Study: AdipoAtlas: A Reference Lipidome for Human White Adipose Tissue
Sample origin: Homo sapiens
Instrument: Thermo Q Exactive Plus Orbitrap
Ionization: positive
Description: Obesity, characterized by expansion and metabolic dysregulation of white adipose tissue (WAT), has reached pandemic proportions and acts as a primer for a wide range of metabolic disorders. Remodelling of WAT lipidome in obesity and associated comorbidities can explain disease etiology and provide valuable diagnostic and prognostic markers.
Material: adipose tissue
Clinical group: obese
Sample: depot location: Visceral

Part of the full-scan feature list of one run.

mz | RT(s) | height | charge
223.096 | 930 | 9.9e5 | -
214.084 | 931 | 1.3e6 | -
502.446 | 931 | 8.6e5 | 1
159.011 | 932 | 1.5e6 | -
158.154 | 932 | 7.7e5 | -
149.023 | 933 | 1.9e6 | -
146.980 | 933 | 4.0e6 | -
160.023 | 933 | 6.0e5 | -
214.095 | 934 | 1.1e6 | -
493.425 | 935 | 1.4e6 | 1
528.462 | 936 | 1.9e6 | 1
125.986 | 937 | 8.3e5 | -
533.418 | 938 | 5.6e6 | 1
549.391 | 938 | 1.6e6 | 1
692.522 | 938 | 6.8e5 | 1
100.076 | 938 | 6.2e6 | -
802.535 | 938 | 2.8e6 | 1
403.357 | 938 | 1.4e6 | -
870.522 | 938 | 9.7e5 | 1
494.493 | 938 | 8.0e5 | 1
184.073 | 938 | 6.8e5 | -
516.475 | 938 | 5.7e5 | 1
149.023 | 940 | 1.8e6 | -
159.011 | 941 | 1.6e6 | -
214.084 | 941 | 1.3e6 | -
141.000 | 941 | 4.1e6 | -
177.055 | 942 | 1.8e6 | -
214.095 | 942 | 1.2e6 | -
159.011 | 943 | 1.6e6 | -
214.085 | 943 | 1.4e6 | -
146.980 | 944 | 3.8e6 | -
660.516 | 944 | 7.5e5 | 1
804.551 | 944 | 1.3e6 | 1
1199.773 | 944 | 8.8e5 | 1
1215.747 | 945 | 6.7e5 | 1
1194.817 | 946 | 2.4e6 | 1
103.956 | 946 | 1.2e6 | -
223.096 | 946 | 1.0e6 | -
719.541 | 947 | 9.4e5 | -
146.980 | 947 | 3.7e6 | -
160.023 | 949 | 6.5e5 | -
445.367 | 950 | 5.7e6 | 1
452.362 | 950 | 4.1e6 | -
718.537 | 950 | 2.3e6 | -
768.553 | 950 | 2.3e6 | 1
149.023 | 950 | 2.1e6 | -
159.011 | 950 | 1.6e6 | -
114.092 | 950 | 1.4e6 | -
468.336 | 950 | 1.2e6 | 1
719.569 | 950 | 9.6e5 | 1
779.539 | 950 | 7.0e5 | -
630.509 | 950 | 6.5e5 | 1
214.095 | 952 | 1.2e6 | 1
519.441 | 953 | 3.1e6 | 1
118.065 | 953 | 2.2e6 | -
226.951 | 953 | 1.5e6 | -
453.365 | 953 | 1.1e6 | -
783.572 | 953 | 5.6e6 | 1
559.433 | 953 | 5.4e6 | 1
177.055 | 953 | 2.0e6 | -
575.407 | 953 | 1.1e6 | 1
945.607 | 953 | 6.1e5 | 1
141.000 | 954 | 4.4e6 | -
159.011 | 954 | 1.6e6 | -
146.980 | 955 | 3.9e6 | -
257.211 | 955 | 5.8e5 | 1
556.484 | 955 | 6.1e5 | -
137.096 | 955 | 6.0e5 | -
101.079 | 956 | 5.9e5 | -
159.011 | 957 | 1.5e6 | -
214.084 | 958 | 1.4e6 | -
141.000 | 959 | 4.5e6 | -
226.951 | 959 | 1.4e6 | -
103.956 | 959 | 1.3e6 | -
214.095 | 960 | 1.1e6 | -
223.096 | 960 | 1.0e6 | -
532.470 | 961 | 4.0e6 | 1
159.011 | 961 | 1.6e6 | -
214.084 | 961 | 1.3e6 | -
146.980 | 963 | 4.2e6 | -
492.477 | 963 | 3.8e6 | 1
759.587 | 964 | 5.0e6 | 1
764.542 | 964 | 3.2e6 | 1
742.560 | 964 | 2.2e6 | 1
569.541 | 964 | 9.0e5 | -
413.377 | 964 | 6.6e5 | 1
585.449 | 964 | 6.4e5 | 1
568.303 | 964 | 5.6e5 | 1
339.289 | 964 | 3.2e6 | 1
184.073 | 964 | 2.3e6 | -
177.055 | 964 | 1.8e6 | -
551.503 | 964 | 8.8e5 | -
186.044 | 964 | 7.8e5 | -
184.073 | 965 | 3.0e6 | -
797.529 | 965 | 8.5e5 | 1
368.388 | 966 | 1.4e6 | -
775.547 | 966 | 6.4e5 | -
691.574 | 966 | 6.3e5 | -
580.493 | 966 | 2.4e6 | 1
740.558 | 966 | 2.1e6 | 1
770.569 | 966 | 1.9e6 | 1
809.588 | 966 | 1.6e6 | 1
519.496 | 966 | 1.4e6 | -
746.560 | 966 | 1.3e6 | 1
862.624 | 966 | 1.2e6 | 1
794.568 | 966 | 6.7e5 | 1
757.537 | 966 | 6.6e5 | 1
766.534 | 966 | 6.1e5 | 1
430.375 | 966 | 5.5e5 | -
371.264 | 968 | 1.4e6 | 2
103.956 | 968 | 1.2e6 | -
537.507 | 968 | 3.3e6 | -
236.071 | 968 | 8.5e5 | 1
704.610 | 969 | 6.5e5 | -
558.485 | 970 | 4.1e6 | 1
370.355 | 970 | 2.8e6 | -
125.000 | 970 | 1.7e6 | -
538.510 | 970 | 8.3e5 | -
884.606 | 970 | 1.3e6 | 1
832.584 | 971 | 5.2e6 | 1
518.493 | 971 | 4.1e6 | -
722.547 | 971 | 1.4e6 | 2
175.891 | 971 | 8.6e5 | -
757.042 | 971 | 6.1e5 | -
727.060 | 971 | 6.0e5 | -
858.599 | 971 | 7.8e5 | 1
723.550 | 972 | 8.1e5 | 1
141.000 | 972 | 4.2e6 | -
703.542 | 972 | 1.9e6 | 1
214.084 | 972 | 1.6e6 | -
834.590 | 972 | 7.7e5 | -
726.057 | 973 | 3.4e6 | -
1076.839 | 973 | 1.2e6 | 2
828.550 | 973 | 2.5e6 | -
703.533 | 974 | 6.0e5 | -
214.084 | 974 | 1.5e6 | -
445.367 | 975 | 9.4e5 | 1
741.530 | 975 | 2.5e6 | 1
790.573 | 975 | 2.3e6 | 1
544.303 | 975 | 1.8e6 | -
1428.123 | 975 | 1.4e6 | 1
1441.213 | 975 | 1.4e6 | 1
114.092 | 975 | 1.3e6 | -
1078.345 | 975 | 5.6e5 | -
146.980 | 976 | 3.3e6 | -
829.553 | 976 | 1.3e6 | 1
361.273 | 977 | 9.3e5 | -
1410.108 | 977 | 7.1e5 | 1
215.095 | 977 | 5.8e5 | -
793.543 | 978 | 2.0e6 | 1
526.292 | 978 | 6.6e5 | -
160.023 | 978 | 6.1e5 | -
760.628 | 979 | 4.8e6 | 1
146.980 | 979 | 3.4e6 | -
1409.103 | 979 | 8.5e5 | -
545.306 | 980 | 5.5e5 | -
103.956 | 980 | 1.1e6 | -
728.519 | 981 | 3.3e6 | 1
737.639 | 981 | 1.4e6 | -
743.092 | 981 | 6.4e5 | 2
727.037 | 981 | 6.7e5 | 2
214.084 | 982 | 1.4e6 | -
146.980 | 982 | 3.3e6 | -
1435.120 | 982 | 5.9e5 | -
149.023 | 983 | 1.5e6 | -
740.045 | 984 | 1.0e6 | 1
1436.123 | 984 | 6.0e5 | 1
764.522 | 984 | 1.2e6 | 1
770.509 | 985 | 8.2e5 | -
823.525 | 985 | 6.3e5 | -
121.122 | 986 | 6.1e5 | -
149.023 | 986 | 1.9e6 | -
822.522 | 986 | 1.1e6 | -
752.574 | 986 | 6.1e5 | -
771.512 | 987 | 5.5e5 | -
722.511 | 988 | 2.2e6 | 1
751.571 | 988 | 1.3e6 | -
1464.099 | 988 | 9.2e5 | 1
755.037 | 988 | 5.4e5 | -
793.592 | 989 | 7.1e5 | -
740.558 | 989 | 3.7e6 | 1
214.084 | 990 | 1.4e6 | -
606.509 | 990 | 1.1e6 | 1
732.580 | 990 | 6.5e5 | -
215.089 | 991 | 1.6e6 | -
792.589 | 991 | 1.3e6 | -
232.119 | 991 | 9.7e5 | -
766.574 | 991 | 2.8e6 | -
748.527 | 991 | 1.1e6 | 1
779.543 | 991 | 1.1e6 | 2
100.076 | 992 | 6.2e6 | -
733.590 | 993 | 5.4e5 | -
767.577 | 993 | 1.5e6 | -
887.563 | 993 | 9.9e5 | 1
905.593 | 993 | 8.1e5 | 1
195.640 | 993 | 8.0e5 | 2
736.565 | 993 | 5.5e5 | -
808.623 | 993 | 5.4e5 | -
700.571 | 994 | 6.1e5 | -
817.558 | 994 | 6.0e5 | -
101.079 | 994 | 7.7e5 | -
141.000 | 995 | 3.9e6 | -
904.590 | 995 | 1.5e6 | -
805.052 | 995 | 1.2e6 | -
522.597 | 995 | 5.9e5 | -
830.566 | 996 | 3.8e6 | 1
627.534 | 996 | 2.3e6 | 1
811.593 | 996 | 2.0e6 | 1
872.537 | 996 | 1.4e6 | 1
820.524 | 996 | 1.3e6 | 1
818.060 | 996 | 7.2e5 | 2
146.980 | 997 | 2.8e6 | -
141.000 | 998 | 4.5e6 | -
118.065 | 998 | 2.2e6 | -
361.273 | 999 | 1.3e6 | -
574.313 | 999 | 1.9e6 | 1
717.590 | 999 | 1.7e6 | 1
556.303 | 999 | 7.0e5 | -
578.511 | 1000 | 1.3e6 | 1
792.550 | 1000 | 9.7e5 | 2
520.436 | 1000 | 7.1e5 | -
806.059 | 1000 | 5.4e5 | -
214.084 | 1001 | 1.3e6 | -
1336.073 | 1001 | 5.8e5 | -
215.096 | 1001 | 5.3e5 | -
690.506 | 1002 | 5.8e5 | -
835.603 | 1002 | 2.0e6 | 1
184.073 | 1003 | 5.1e6 | -
141.000 | 1003 | 4.4e6 | -
118.065 | 1003 | 2.0e6 | -
214.095 | 1003 | 1.3e6 | -
777.542 | 1003 | 5.4e5 | -
834.599 | 1004 | 3.7e6 | -
742.574 | 1004 | 1.1e6 | 1
768.590 | 1004 | 5.9e5 | 1
790.573 | 1005 | 4.5e6 | -
740.522 | 1005 | 3.7e6 | 1
102.092 | 1005 | 3.5e6 | -
189.640 | 1005 | 1.5e6 | 2
524.503 | 1005 | 8.2e5 | -
792.579 | 1005 | 6.9e5 | -
189.891 | 1005 | 5.9e5 | -
577.518 | 1005 | 5.4e5 | 1
632.525 | 1005 | 1.2e6 | -
1160.335 | 1005 | 7.6e5 | 1
766.537 | 1006 | 1.9e6 | 1
759.603 | 1006 | 1.1e6 | -
769.559 | 1006 | 8.5e5 | -
611.184 | 1006 | 5.4e5 | -
791.577 | 1008 | 2.3e6 | -
214.084 | 1008 | 1.3e6 | -
610.183 | 1008 | 1.1e6 | -
1159.833 | 1008 | 1.0e6 | 1
1172.840 | 1008 | 7.8e5 | 2
141.000 | 1008 | 4.3e6 | -
816.590 | 1008 | 9.6e5 | 1
159.030 | 1008 | 7.8e5 | -
217.089 | 1009 | 1.2e6 | -
214.084 | 1009 | 1.3e6 | -
770.061 | 1009 | 8.4e5 | -
141.000 | 1010 | 4.0e6 | -
1159.332 | 1010 | 8.3e5 | -
103.956 | 1010 | 8.2e5 | -
429.372 | 1010 | 7.2e5 | -
781.052 | 1013 | 2.7e6 | -
806.566 | 1013 | 5.6e6 | 1
727.572 | 1013 | 2.0e6 | -
849.541 | 1013 | 1.6e6 | -
793.558 | 1013 | 1.4e6 | 2
550.313 | 1013 | 5.9e5 | 1
177.055 | 1014 | 1.7e6 | -
874.553 | 1014 | 8.5e5 | 1
337.273 | 1014 | 5.9e5 | 1
796.524 | 1014 | 2.1e6 | 1
114.092 | 1014 | 1.3e6 | -
848.538 | 1015 | 3.1e6 | -
146.980 | 1015 | 2.8e6 | -
149.023 | 1015 | 1.7e6 | -
159.030 | 1015 | 9.7e5 | -
728.575 | 1016 | 8.8e5 | -
118.065 | 1018 | 2.1e6 | -
214.084 | 1018 | 1.3e6 | -
141.000 | 1019 | 4.3e6 | -
496.444 | 1019 | 1.0e6 | -
716.522 | 1020 | 2.0e6 | 1
742.537 | 1020 | 1.5e6 | -
102.092 | 1020 | 3.8e6 | -
561.449 | 1020 | 2.5e6 | 1
535.433 | 1020 | 1.5e6 | -
495.440 | 1021 | 2.9e6 | -
530.478 | 1021 | 2.2e6 | 1
749.530 | 1021 | 1.5e6 | -
778.072 | 1021 | 9.9e5 | 2
214.084 | 1021 | 1.3e6 | -
103.956 | 1021 | 1.2e6 | -
160.023 | 1022 | 7.3e5 | -
521.456 | 1023 | 5.9e6 | 1
748.527 | 1023 | 2.8e6 | -
818.605 | 1023 | 1.9e6 | -
739.571 | 1023 | 9.8e5 | -
743.541 | 1023 | 7.0e5 | -
791.080 | 1023 | 7.2e5 | 1
690.542 | 1024 | 5.8e6 | 1
680.479 | 1024 | 5.7e6 | -
718.593 | 1024 | 3.3e6 | 1
753.577 | 1024 | 1.3e6 | 1
753.648 | 1024 | 1.2e6 | 1
774.542 | 1024 | 1.1e6 | 1
685.435 | 1024 | 1.0e6 | 1
753.584 | 1024 | 9.2e5 | 1
819.609 | 1024 | 8.4e5 | -
708.511 | 1024 | 6.8e5 | -
257.211 | 1024 | 6.4e5 | -
285.242 | 1025 | 6.9e5 | -
539.467 | 1025 | 6.7e5 | -
214.084 | 1026 | 1.2e6 | -
776.096 | 1026 | 1.0e6 | -
681.483 | 1027 | 2.7e6 | 1
777.601 | 1027 | 1.6e6 | -
311.258 | 1027 | 8.5e5 | -
188.401 | 1027 | 6.3e5 | -
751.600 | 1027 | 5.5e5 | -
522.524 | 1027 | 1.5e6 | -
718.564 | 1027 | 1.3e6 | -
159.011 | 1028 | 1.8e6 | -
102.092 | 1030 | 3.6e6 | -
794.595 | 1030 | 3.0e6 | 1
547.472 | 1030 | 2.9e6 | 1
774.589 | 1030 | 1.5e6 | -
523.528 | 1030 | 6.6e5 | -
753.584 | 1030 | 5.4e5 | -
214.084 | 1032 | 1.5e6 | -
782.075 | 1032 | 6.5e5 | -
159.030 | 1033 | 1.0e6 | -
768.551 | 1034 | 1.2e6 | 1
814.571 | 1034 | 1.8e6 | -
843.581 | 1034 | 1.8e6 | 1
738.540 | 1034 | 9.1e5 | 1
804.529 | 1034 | 5.8e5 | 1
856.543 | 1035 | 6.3e5 | 1
141.000 | 1035 | 4.4e6 | -
149.023 | 1036 | 1.8e6 | -
114.092 | 1036 | 1.3e6 | -
815.575 | 1036 | 9.3e5 | 1
818.566 | 1037 | 5.4e5 | 1
177.055 | 1037 | 2.0e6 | -
214.095 | 1038 | 1.2e6 | -
603.438 | 1038 | 7.3e5 | 1
100.076 | 1038 | 6.0e6 | -
159.011 | 1038 | 1.7e6 | -
822.600 | 1038 | 5.8e5 | 1
587.464 | 1039 | 4.0e6 | 1
797.588 | 1039 | 2.0e6 | 1
711.566 | 1039 | 5.3e5 | -
141.000 | 1039 | 3.9e6 | -
584.516 | 1039 | 6.6e5 | 1
214.084 | 1040 | 1.5e6 | -
692.558 | 1040 | 1.6e6 | 1
796.584 | 1041 | 4.2e6 | -
149.023 | 1041 | 1.7e6 | -
674.511 | 1041 | 8.8e5 | 1
285.242 | 1041 | 5.5e5 | -
159.030 | 1042 | 8.0e5 | -
745.594 | 1042 | 7.9e5 | 1
746.509 | 1043 | 3.2e6 | 1
114.092 | 1043 | 1.4e6 | -
796.611 | 1043 | 2.8e6 | -
658.539 | 1043 | 5.5e5 | -
149.023 | 1044 | 1.9e6 | -
772.524 | 1044 | 1.5e6 | 1
573.487 | 1045 | 1.5e6 | 1
797.614 | 1045 | 6.7e5 | -
141.000 | 1046 | 4.6e6 | -
223.096 | 1046 | 1.1e6 | -
177.055 | 1047 | 2.0e6 | -
214.095 | 1047 | 1.2e6 | -
159.030 | 1047 | 8.3e5 | -
718.574 | 1047 | 4.0e6 | 1
613.480 | 1047 | 3.2e6 | 1
184.073 | 1047 | 2.6e6 | -
520.509 | 1048 | 5.8e6 | -
790.571 | 1048 | 4.4e6 | 1
816.587 | 1048 | 1.9e6 | 1
780.529 | 1048 | 8.4e5 | -
776.558 | 1048 | 6.3e5 | 1
629.454 | 1048 | 6.0e5 | 1
821.624 | 1048 | 5.6e5 | 1
103.956 | 1048 | 9.0e5 | -
141.000 | 1049 | 4.2e6 | -
118.065 | 1049 | 2.2e6 | -
159.011 | 1050 | 1.9e6 | -
114.092 | 1050 | 1.3e6 | -
540.526 | 1050 | 9.0e5 | 1
159.030 | 1051 | 9.3e5 | -
521.512 | 1051 | 2.2e6 | 1
214.084 | 1051 | 1.4e6 | -
576.475 | 1051 | 1.1e6 | 1
820.621 | 1051 | 1.1e6 | -
1098.012 | 1051 | 1.1e6 | 1
832.543 | 1051 | 8.5e5 | -
